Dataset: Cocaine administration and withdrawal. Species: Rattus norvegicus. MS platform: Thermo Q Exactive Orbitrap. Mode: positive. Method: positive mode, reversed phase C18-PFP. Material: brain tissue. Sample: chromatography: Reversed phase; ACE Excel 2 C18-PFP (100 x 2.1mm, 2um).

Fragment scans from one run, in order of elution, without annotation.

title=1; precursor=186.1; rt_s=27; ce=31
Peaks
77.2;6.95,95.1;9.84,104.1;10.38,110.1;21.95,111.2;3.64,120.0;11.65,
123.1;9.93,138.2;3.22,139.1;9.76,140.1;3.01,143.1;13.70,149.2;3.96,
151.1;7.13,153.1;3.25,157.2;10.78,158.1;3.29,167.1;41.92,168.2;20.64,
169.1;47.22,170.0;100.00

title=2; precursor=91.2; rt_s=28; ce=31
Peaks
73.1;100.00

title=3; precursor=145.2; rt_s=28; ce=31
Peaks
85.1;100.00,86.2;5.76,99.1;12.30,102.0;6.90,103.1;6.53,127.0;89.89

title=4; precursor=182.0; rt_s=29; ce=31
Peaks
105.1;3.51,133.1;45.90,134.1;100.00,135.1;41.48,136.2;6.74,140.1;3.33,
154.1;4.19,162.1;3.02,163.3;21.56,164.0;46.22,165.1;3.34

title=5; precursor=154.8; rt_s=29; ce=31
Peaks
93.2;15.41,95.2;9.09,97.2;3.78,108.1;5.35,109.2;27.95,110.2;10.13,
111.2;4.50,113.2;4.15,126.0;7.28,127.0;8.73,136.0;100.00,137.1;71.29,
145.7;6.83

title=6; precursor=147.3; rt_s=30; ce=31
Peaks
58.2;3.30,72.1;52.10,73.2;4.16,75.1;27.73,112.2;12.05,129.1;100.00,
130.2;13.44

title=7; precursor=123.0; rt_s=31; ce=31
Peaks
57.2;12.51,67.2;8.54,77.1;3.48,79.0;59.42,80.1;3.12,81.2;100.00,
94.2;11.20,95.1;43.26,103.1;5.79,104.0;5.93,105.0;6.07,113.4;5.15,
123.1;8.09

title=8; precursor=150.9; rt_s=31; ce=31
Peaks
107.2;8.05,123.2;3.11,132.9;100.00

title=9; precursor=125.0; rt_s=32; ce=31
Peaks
67.2;3.07,68.2;3.31,69.1;6.96,79.3;4.43,80.2;7.71,81.1;17.25,
82.1;19.43,83.1;9.27,85.1;63.67,93.1;5.89,94.9;6.26,96.4;6.05,
97.2;21.45,99.2;3.77,103.1;8.98,106.7;38.45,107.4;3.85,111.2;4.24,
115.1;100.00

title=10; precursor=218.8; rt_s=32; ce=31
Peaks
200.9;100.00,218.9;5.03

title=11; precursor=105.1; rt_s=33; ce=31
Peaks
87.1;100.00

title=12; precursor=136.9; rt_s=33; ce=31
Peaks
91.1;3.28,93.0;5.49,95.2;3.05,107.2;3.35,108.1;20.39,109.1;6.66,
116.0;3.63,117.9;100.00,119.1;21.44,127.9;3.92

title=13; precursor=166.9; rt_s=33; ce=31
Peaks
60.2;3.09,81.1;3.58,105.1;4.50,107.2;8.50,109.1;3.07,120.1;22.40,
121.1;24.57,123.2;17.03,124.1;3.43,125.2;10.37,129.1;3.66,135.1;10.80,
136.7;15.91,138.1;10.52,139.2;21.91,147.2;3.20,148.3;24.96,149.0;100.00,
149.9;3.56,157.6;9.42,158.3;5.18,167.1;3.72

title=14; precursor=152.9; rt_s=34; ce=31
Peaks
93.2;4.83,95.2;8.15,97.2;3.56,107.2;13.88,108.1;12.45,109.2;22.60,
110.2;7.65,120.6;3.39,121.2;10.95,123.3;3.27,124.1;15.94,125.1;15.87,
129.2;4.17,133.1;4.58,134.2;30.86,135.0;100.00,136.1;18.24,143.7;53.37

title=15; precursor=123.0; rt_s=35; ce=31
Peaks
67.2;10.53,79.3;4.00,81.0;15.10,94.2;8.84,95.1;12.79,104.3;8.64,
105.0;100.00,123.1;17.72

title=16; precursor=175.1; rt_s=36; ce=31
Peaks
60.1;50.00,70.1;5.55,112.0;4.96,114.2;4.86,116.1;46.97,130.1;34.99,
157.1;76.03,158.2;100.00

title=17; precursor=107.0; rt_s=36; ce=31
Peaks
79.2;16.76,88.6;40.14,89.2;64.75,90.1;3.44,107.0;100.00

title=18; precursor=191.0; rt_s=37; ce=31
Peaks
123.0;100.00

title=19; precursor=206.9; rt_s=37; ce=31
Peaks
122.9;100.00

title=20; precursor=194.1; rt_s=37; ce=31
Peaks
122.9;5.12,124.9;100.00,126.1;4.83,127.0;3.85,176.1;3.91

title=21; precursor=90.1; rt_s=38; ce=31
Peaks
72.1;100.00

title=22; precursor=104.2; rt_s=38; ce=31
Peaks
60.2;100.00,104.2;38.40

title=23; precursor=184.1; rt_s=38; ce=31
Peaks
60.1;13.98,86.1;100.00,87.2;5.15,125.0;27.76,166.1;3.17

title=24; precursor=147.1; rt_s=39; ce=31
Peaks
130.1;100.00

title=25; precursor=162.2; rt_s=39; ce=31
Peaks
60.1;88.28,61.2;3.42,85.1;7.09,102.3;30.86,103.1;100.00,104.2;4.71

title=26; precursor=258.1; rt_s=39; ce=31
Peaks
104.1;100.00

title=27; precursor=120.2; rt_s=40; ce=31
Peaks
74.1;91.75,102.1;100.00

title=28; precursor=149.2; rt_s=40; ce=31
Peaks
102.1;15.50,130.1;100.00,131.1;11.24

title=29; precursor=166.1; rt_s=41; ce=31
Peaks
56.1;6.11,74.1;35.84,75.1;100.00,102.2;3.80,131.1;7.38,147.9;7.73,
149.1;74.80

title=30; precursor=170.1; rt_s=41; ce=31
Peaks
56.1;5.30,72.1;20.79,74.1;34.72,78.1;100.00,79.1;4.39,102.2;3.47,
134.0;4.82,151.0;7.67,152.1;76.27,153.1;7.05
